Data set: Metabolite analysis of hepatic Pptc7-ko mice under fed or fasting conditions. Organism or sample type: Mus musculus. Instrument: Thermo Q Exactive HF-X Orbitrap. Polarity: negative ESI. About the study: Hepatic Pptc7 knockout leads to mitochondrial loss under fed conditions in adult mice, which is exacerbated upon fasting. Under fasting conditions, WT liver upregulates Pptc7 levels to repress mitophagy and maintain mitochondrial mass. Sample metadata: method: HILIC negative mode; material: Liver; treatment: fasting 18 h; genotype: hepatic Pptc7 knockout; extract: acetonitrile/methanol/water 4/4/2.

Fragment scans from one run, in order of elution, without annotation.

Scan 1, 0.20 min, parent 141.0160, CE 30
(58.9836 2); (59.0127 100); (59.0427 1); (141.0199 11)

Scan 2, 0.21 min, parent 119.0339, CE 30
(52.4911 2); (52.7005 2); (58.2122 2); (58.3460 2); (59.8566 2); (61.9872 22); (70.6255 2); (73.7024 2); (79.9563 100); (88.6958 2); (90.6279 2); (94.0287 4)

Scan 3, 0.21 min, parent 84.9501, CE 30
(57.9923 1); (68.9552 3); (84.9501 100)

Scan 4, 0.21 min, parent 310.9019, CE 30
(232.9243 2); (274.8808 100); (292.8914 57)

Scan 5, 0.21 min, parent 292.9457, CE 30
(232.9244 15); (274.8808 100)

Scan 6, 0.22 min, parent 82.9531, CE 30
(66.9581 4); (82.9531 100)

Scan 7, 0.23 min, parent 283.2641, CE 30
(282.9590 1); (283.1103 1); (283.2640 100)

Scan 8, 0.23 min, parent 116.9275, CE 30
(99.9247 10); (116.9275 100)

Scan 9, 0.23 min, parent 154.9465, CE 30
(58.9834 2); (59.0128 100); (59.0413 1); (136.9359 3); (154.9465 35)

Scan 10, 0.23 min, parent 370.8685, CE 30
(274.8804 2); (292.8914 2); (352.8578 27); (370.8684 100)

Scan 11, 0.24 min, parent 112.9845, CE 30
(68.9576 2); (68.9947 100); (69.0308 1); (112.9846 9)

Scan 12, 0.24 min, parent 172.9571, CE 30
(76.9688 1); (154.9465 100); (172.9572 14)

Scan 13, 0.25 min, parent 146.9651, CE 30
(57.9746 1); (61.9555 2); (61.9872 100); (62.0180 1); (62.0199 1); (146.9651 2)

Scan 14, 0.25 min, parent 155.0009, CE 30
(58.9834 2); (59.0127 100); (59.0430 1); (136.9358 3)

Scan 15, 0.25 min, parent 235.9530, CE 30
(59.0127 16); (61.9872 100); (191.9832 2); (217.9090 18)

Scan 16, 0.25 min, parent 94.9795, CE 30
(76.9689 100); (79.9563 4); (94.9796 55)

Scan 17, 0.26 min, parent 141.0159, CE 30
(58.9833 2); (59.0127 100); (59.0415 2); (59.0430 1); (121.1110 1); (141.0198 10)

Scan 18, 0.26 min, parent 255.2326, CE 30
(154.9465 11); (172.9572 12); (176.9286 1); (194.9395 2); (236.8953 1); (255.2328 100)

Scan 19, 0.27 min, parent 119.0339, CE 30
(61.9872 24); (79.9563 100); (85.9572 2); (93.0335 4); (94.0287 4); (100.8923 3)

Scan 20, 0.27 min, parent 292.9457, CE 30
(232.9243 16); (274.8807 100)

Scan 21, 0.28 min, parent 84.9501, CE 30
(57.9923 1); (68.9552 3); (84.9501 100)

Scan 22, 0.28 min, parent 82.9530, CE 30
(66.9581 4); (82.9531 100)

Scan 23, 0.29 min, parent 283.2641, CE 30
(282.9559 1); (283.1106 1); (283.2641 100)

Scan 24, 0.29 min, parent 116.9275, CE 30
(99.9247 10); (116.9276 100)

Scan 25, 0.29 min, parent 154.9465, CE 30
(58.9834 1); (59.0127 100); (136.9358 3); (154.9465 36)

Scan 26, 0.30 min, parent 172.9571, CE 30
(76.9688 1); (154.9465 100); (172.9572 14)

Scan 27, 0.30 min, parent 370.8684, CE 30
(274.8804 1); (292.8916 2); (334.8452 1); (352.8580 23); (370.8686 100)

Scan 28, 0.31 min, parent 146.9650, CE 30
(57.9745 1); (61.9557 2); (61.9872 100); (62.0180 1); (146.9650 2)

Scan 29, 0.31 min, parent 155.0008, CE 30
(58.9834 2); (59.0127 100); (59.0429 1); (136.9358 3)

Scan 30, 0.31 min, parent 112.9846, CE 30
(68.9576 2); (68.9946 100); (69.0306 1); (112.9845 8)

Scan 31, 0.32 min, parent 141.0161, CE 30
(58.9834 2); (59.0127 100); (59.0415 1); (59.0429 1); (85.8871 1); (141.0199 14)

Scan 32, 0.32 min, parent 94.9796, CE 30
(76.9690 100); (79.9563 4); (94.9796 59)

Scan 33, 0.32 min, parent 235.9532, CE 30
(59.0127 16); (61.9557 1); (61.9873 100); (191.9833 2); (217.9091 18)

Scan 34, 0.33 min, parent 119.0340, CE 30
(61.9873 25); (79.9563 100); (80.0692 2); (82.8697 2); (93.0334 3); (94.0288 3); (109.0042 2); (112.8960 2)

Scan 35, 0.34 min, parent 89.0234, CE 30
(60.9919 1); (71.0128 2); (87.0077 2); (89.0233 100)

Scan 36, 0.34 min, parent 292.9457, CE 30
(232.9244 15); (274.8809 100)

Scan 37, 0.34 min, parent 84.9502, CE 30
(68.9552 3); (84.9502 100)

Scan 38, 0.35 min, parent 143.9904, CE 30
(61.9555 2); (61.9872 100); (62.0183 1)

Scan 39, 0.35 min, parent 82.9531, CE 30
(66.9581 4); (82.9531 100)

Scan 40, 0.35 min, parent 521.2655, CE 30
(220.0973 1); (458.2699 2); (521.2657 100)

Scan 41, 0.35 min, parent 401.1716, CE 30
(194.0815 37); (401.1715 100)

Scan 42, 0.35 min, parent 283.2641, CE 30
(283.1107 1); (283.2641 100)

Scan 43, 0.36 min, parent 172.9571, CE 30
(76.9688 1); (154.9465 100); (172.9572 14)

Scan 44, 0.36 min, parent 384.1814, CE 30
(177.0914 20); (194.0817 19); (384.1817 100)

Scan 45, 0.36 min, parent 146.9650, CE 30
(61.9555 1); (61.9873 100); (62.0181 1); (146.9651 3)

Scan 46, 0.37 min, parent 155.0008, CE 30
(58.9834 2); (59.0127 100); (136.9358 3)

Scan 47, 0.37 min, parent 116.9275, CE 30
(73.0284 1); (99.9248 10); (116.9276 100)

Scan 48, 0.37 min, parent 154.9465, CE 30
(59.0128 100); (136.9359 2); (154.9466 36)

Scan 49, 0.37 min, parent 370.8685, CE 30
(274.8805 2); (292.8912 2); (352.8580 25); (370.8686 100)

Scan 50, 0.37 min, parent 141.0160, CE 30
(58.9833 2); (59.0127 100); (59.0415 2); (141.0199 11)

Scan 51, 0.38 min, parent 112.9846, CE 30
(68.9571 2); (68.9946 100); (69.0309 2); (112.9845 9)

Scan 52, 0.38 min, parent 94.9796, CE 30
(76.9248 2); (76.9689 100); (77.0116 2); (79.9563 4); (94.9796 59)

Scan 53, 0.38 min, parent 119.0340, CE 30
(57.9003 2); (61.9873 26); (79.9564 100); (93.0336 4); (94.0288 5); (112.0544 3)

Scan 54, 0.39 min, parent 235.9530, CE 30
(59.0128 16); (61.9873 100); (191.9835 2); (217.9092 15)

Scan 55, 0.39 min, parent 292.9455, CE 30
(232.9244 15); (274.8808 100)

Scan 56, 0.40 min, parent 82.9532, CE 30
(66.9581 3); (82.9531 100)

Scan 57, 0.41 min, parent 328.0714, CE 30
(80.9641 8); (138.9519 2); (188.1108 100); (328.0716 18)

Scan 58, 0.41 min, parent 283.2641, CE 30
(282.9555 1); (283.1107 2); (283.2640 100)

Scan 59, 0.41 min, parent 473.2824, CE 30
(457.2493 1); (473.2824 100)

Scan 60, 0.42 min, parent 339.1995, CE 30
(256.9027 1); (339.1997 100)
